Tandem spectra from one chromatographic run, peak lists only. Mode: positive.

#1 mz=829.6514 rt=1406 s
(184.143,58); (411.392,814); (429.388,999); (517.362,42); (534.408,46); (535.398,142); (536.384,32); (551.310,106); (801.758,36); (811.778,288); (812.678,45)

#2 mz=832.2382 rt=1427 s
(147.065,176); (149.044,235); (184.073,148); (207.032,98); (221.084,559); (225.042,119); (239.094,99); (266.998,165); (281.050,564); (285.009,134); (299.061,215); (326.965,82); (341.017,307); (344.975,51); (355.069,999); (359.027,110); (400.984,134); (415.035,229); (429.088,60)

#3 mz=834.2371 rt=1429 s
(147.065,360); (149.044,378); (151.041,62); (207.032,166); (221.084,788); (222.084,171); (223.080,177); (225.042,189); (239.094,127); (266.998,206); (268.000,71); (268.995,69); (281.050,783); (282.050,252); (283.047,253); (285.009,160); (287.006,76); (299.061,312); (300.060,83); (301.058,110); (326.963,70); (328.962,60); (341.017,294); (342.017,145); (343.015,189); (355.069,999); (356.070,515); (357.067,685); (359.028,140); (361.025,66); (400.984,107); (401.982,75); (402.981,103); (415.036,193); (416.035,111); (417.034,185)

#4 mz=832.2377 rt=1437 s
(95.085,46); (109.101,52); (147.065,146); (149.044,192); (184.073,999); (185.076,133); (207.032,85); (221.084,488); (225.042,113); (239.094,85); (266.999,148); (281.050,551); (285.009,125); (299.061,193); (326.965,44); (341.017,282); (344.975,47); (355.069,898); (359.028,66); (400.985,127); (415.036,193); (552.271,53); (813.598,37); (813.800,38); (814.769,47)

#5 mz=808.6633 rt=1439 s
(262.257,48); (616.696,48); (628.685,999); (630.688,136); (646.695,306); (790.819,334)

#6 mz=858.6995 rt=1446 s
(184.009,32); (382.399,32); (559.521,36); (563.512,31); (571.442,43); (580.342,90); (591.565,34); (696.721,999); (697.382,50); (812.751,36); (822.771,72); (823.788,43); (826.824,44); (840.767,827); (841.747,133)

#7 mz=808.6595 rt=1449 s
(262.246,60); (498.482,30); (510.464,30); (516.531,77); (528.522,117); (616.703,50); (628.703,999); (630.711,140); (646.691,277); (790.840,361)

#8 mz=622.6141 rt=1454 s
(265.309,107); (282.335,418); (300.319,577); (323.380,59); (586.768,66); (604.724,999); (605.661,80)

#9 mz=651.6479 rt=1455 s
(264.270,629); (280.262,840); (282.278,539); (301.293,416); (559.497,385); (609.089,397); (632.661,358); (633.604,999); (633.687,650); (634.680,478)

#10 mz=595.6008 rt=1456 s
(239.172,47); (240.149,36); (267.234,181); (268.240,94); (295.247,181); (296.242,126); (300.285,42); (309.320,478); (310.298,999); (311.284,591); (312.292,97); (323.294,109); (324.276,95); (327.291,153); (328.308,354); (329.310,199); (576.767,50); (577.585,219)

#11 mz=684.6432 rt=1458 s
(95.085,32); (252.268,51); (262.252,107); (263.255,149); (264.269,225); (265.253,94); (280.263,138); (281.266,167); (282.279,476); (298.274,68); (299.277,93); (300.289,354); (318.300,92); (366.372,51); (630.615,107); (648.625,529); (665.626,34); (666.634,999); (684.653,67)

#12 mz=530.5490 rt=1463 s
(287.228,33); (292.261,39); (336.676,34); (430.506,37); (446.411,35); (472.143,31); (484.903,42); (485.512,124); (486.760,66); (488.405,57); (494.575,51); (512.438,503); (513.534,999); (516.203,32)

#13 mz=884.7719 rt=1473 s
(299.148,61); (317.181,52); (340.209,273); (352.195,44); (370.185,334); (586.622,34); (589.565,44); (591.590,36); (614.608,59); (638.468,46); (848.741,171); (866.096,174); (866.791,999); (867.751,83)

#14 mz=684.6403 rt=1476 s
(95.085,58); (97.101,32); (109.101,39); (119.085,34); (121.101,40); (135.116,35); (245.225,40); (246.229,43); (252.269,54); (262.252,210); (263.255,258); (264.269,191); (265.253,77); (266.284,31); (278.284,97); (279.268,45); (280.263,259); (281.266,250); (282.279,492); (292.299,36); (296.294,262); (298.273,123); (299.277,151); (300.290,219); (310.309,88); (314.305,108); (316.286,39); (318.300,38); (328.319,38); (384.382,56); (385.386,35); (630.614,75); (648.623,511); (665.625,38); (666.634,999)

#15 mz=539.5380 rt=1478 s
(125.048,39); (139.114,41); (167.169,39); (211.117,36); (217.180,38); (267.133,46); (273.221,49); (279.276,52); (283.220,66); (285.247,135); (287.220,42); (297.317,42); (299.173,141); (301.199,52); (303.191,999); (311.239,40); (313.312,172); (315.212,52); (317.246,638); (329.284,110); (331.243,48); (343.224,47); (351.360,47); (399.313,35); (403.352,35); (443.530,36); (469.369,36); (493.392,41); (503.474,99); (508.686,58); (509.551,182); (511.308,40); (520.671,137); (521.492,935); (522.446,66); (528.157,35)

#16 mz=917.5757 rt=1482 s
(480.251,68); (503.243,265); (520.246,61); (521.254,181); (547.233,107); (552.272,327); (565.244,509); (579.259,999); (580.267,157); (606.246,283); (607.254,633); (639.280,796); (799.551,192); (843.539,67); (857.557,43); (858.565,67); (885.551,354); (917.576,99)

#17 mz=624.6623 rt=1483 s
(267.266,170); (268.256,164); (296.345,67); (300.321,323); (323.346,182); (324.370,264); (325.354,83); (356.414,405); (357.441,34); (588.670,63); (592.662,66); (606.694,999); (607.718,43)

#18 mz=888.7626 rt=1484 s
(591.510,79); (592.464,34); (595.502,73); (608.199,62); (609.326,550); (610.324,999); (611.242,113); (852.755,86); (853.865,177); (870.743,925); (871.747,727)

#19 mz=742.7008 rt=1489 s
(423.487,31); (475.295,33); (476.352,33); (486.423,37); (681.718,31); (684.702,117); (686.672,40); (705.962,48); (706.839,67); (710.749,54); (714.772,34); (723.776,552); (724.699,999); (725.682,250)

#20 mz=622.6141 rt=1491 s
(267.267,999); (295.298,44); (300.325,31); (312.325,98); (323.330,898); (594.645,53); (604.650,40)

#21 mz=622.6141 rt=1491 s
(267.207,703); (295.225,50); (300.238,79); (312.284,79); (323.280,999); (356.325,111); (408.325,43); (594.632,52); (604.604,889); (605.434,64)

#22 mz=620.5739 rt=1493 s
(149.153,55); (161.094,44); (163.141,40); (177.060,43); (189.173,46); (203.211,46); (217.173,47); (231.189,63); (245.240,40); (253.298,49); (265.239,189); (266.321,69); (271.228,40); (281.298,73); (282.237,49); (284.303,93); (296.330,50); (298.283,37); (321.305,188); (322.352,52); (337.389,84); (338.393,56); (340.401,134); (354.366,101); (364.322,43); (366.394,40); (382.418,48); (385.367,47); (453.452,43); (477.475,48); (574.656,37); (585.687,58); (590.746,67); (592.708,999); (602.621,663); (603.607,373)

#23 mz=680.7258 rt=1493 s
(263.258,41); (280.277,42); (281.282,42); (298.279,36); (299.294,30); (368.360,53); (398.441,40); (399.438,70); (643.798,62); (644.808,107); (661.809,553); (662.816,999); (663.834,118)

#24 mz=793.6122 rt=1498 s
(196.973,105); (355.154,116); (407.338,32); (527.392,58); (541.576,32); (583.622,36); (601.463,40); (609.535,56); (615.477,34); (643.557,37); (655.524,39); (657.598,30); (669.614,48); (697.595,37); (711.655,32); (729.601,51); (737.550,43); (743.670,107); (757.756,76); (761.633,226); (762.620,34); (775.691,999); (776.596,53)

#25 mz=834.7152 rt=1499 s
(545.533,31); (547.495,66); (563.526,137); (569.531,44); (798.844,50); (799.838,61); (816.846,999); (817.729,166)

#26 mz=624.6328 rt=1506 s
(97.101,47); (111.116,33); (256.263,33); (266.284,106); (284.294,251); (300.325,564); (302.305,43); (312.325,84); (340.357,151); (356.388,516); (368.388,49); (588.605,62); (606.616,999)

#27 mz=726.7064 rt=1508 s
(668.709,90); (690.776,67); (707.763,328); (708.721,999); (709.655,93)

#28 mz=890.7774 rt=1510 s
(573.581,54); (575.530,47); (593.661,37); (595.526,55); (596.576,105); (597.569,115); (598.541,38); (599.575,51); (612.288,57); (847.026,33); (855.001,93); (855.854,253); (872.901,999); (873.781,440)

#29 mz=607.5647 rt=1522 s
(137.117,87); (151.117,64); (165.099,42); (179.187,59); (193.165,39); (239.248,144); (249.273,168); (267.148,858); (277.303,37); (285.222,48); (295.293,146); (323.255,97); (326.362,47); (340.315,45); (341.253,90); (351.297,34); (354.421,34); (365.322,34); (477.314,43); (495.365,79); (547.594,40); (551.331,729); (561.505,38); (565.586,60); (571.581,53); (575.618,46); (578.668,48); (579.632,39); (588.728,292); (589.571,999); (590.552,120)

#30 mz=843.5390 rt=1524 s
(503.346,54); (565.284,999); (577.444,62); (825.798,113)

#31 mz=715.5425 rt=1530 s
(187.086,42); (225.099,35); (227.029,67); (523.388,34); (529.616,56); (541.523,55); (565.444,34); (591.454,43); (605.528,33); (633.522,43); (659.528,42); (678.726,62); (679.685,42); (696.700,999); (697.695,766)

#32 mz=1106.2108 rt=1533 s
(296.330,34); (552.606,505); (553.610,999); (554.613,492)

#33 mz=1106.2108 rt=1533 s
(552.771,599); (553.675,999); (554.594,511)

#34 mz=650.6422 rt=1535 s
(266.284,53); (284.294,89); (295.299,336); (322.346,83); (323.330,342); (340.357,999); (351.361,35); (384.383,45); (632.632,161); (650.637,679)

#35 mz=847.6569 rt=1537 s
(581.485,58); (635.627,47); (689.609,102); (811.808,73); (819.770,36); (829.169,145); (829.881,999); (830.760,84)

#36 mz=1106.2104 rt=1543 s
(552.606,528); (553.609,999); (554.613,505)

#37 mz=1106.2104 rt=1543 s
(552.677,529); (553.661,999); (554.635,524)

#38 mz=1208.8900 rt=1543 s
(761.831,34); (767.744,48); (806.907,39); (835.743,459); (853.647,169); (924.941,30); (930.753,71); (942.779,34); (1133.174,38); (1150.890,95); (1173.045,118); (1177.126,36); (1181.128,33); (1190.114,99); (1191.062,999); (1191.924,67)

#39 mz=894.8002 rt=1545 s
(549.594,46); (575.469,47); (579.649,34); (595.647,56); (596.562,85); (597.562,165); (598.551,230); (599.584,134); (600.587,60); (617.501,239); (638.634,35); (836.934,44); (849.721,198); (858.870,103); (859.800,94); (862.791,56); (876.805,999); (877.805,810)

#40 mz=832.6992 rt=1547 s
(397.425,80); (401.293,33); (575.734,39); (576.645,44); (796.894,64); (797.800,34); (800.912,40); (814.846,999); (815.863,71)

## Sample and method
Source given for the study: soil microbial community
Mass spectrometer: LTQ Orbitrap Velos Pro
Preparation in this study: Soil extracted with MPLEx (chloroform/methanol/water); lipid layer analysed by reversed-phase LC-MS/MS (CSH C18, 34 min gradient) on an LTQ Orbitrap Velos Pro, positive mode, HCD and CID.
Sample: method: LC-MS/MS positive mode, reversed-phase lipidomics; time: 90 min after wet-up; treatment: rewetting with water to 19% gravimetric water; material: arid grassland soil
Study: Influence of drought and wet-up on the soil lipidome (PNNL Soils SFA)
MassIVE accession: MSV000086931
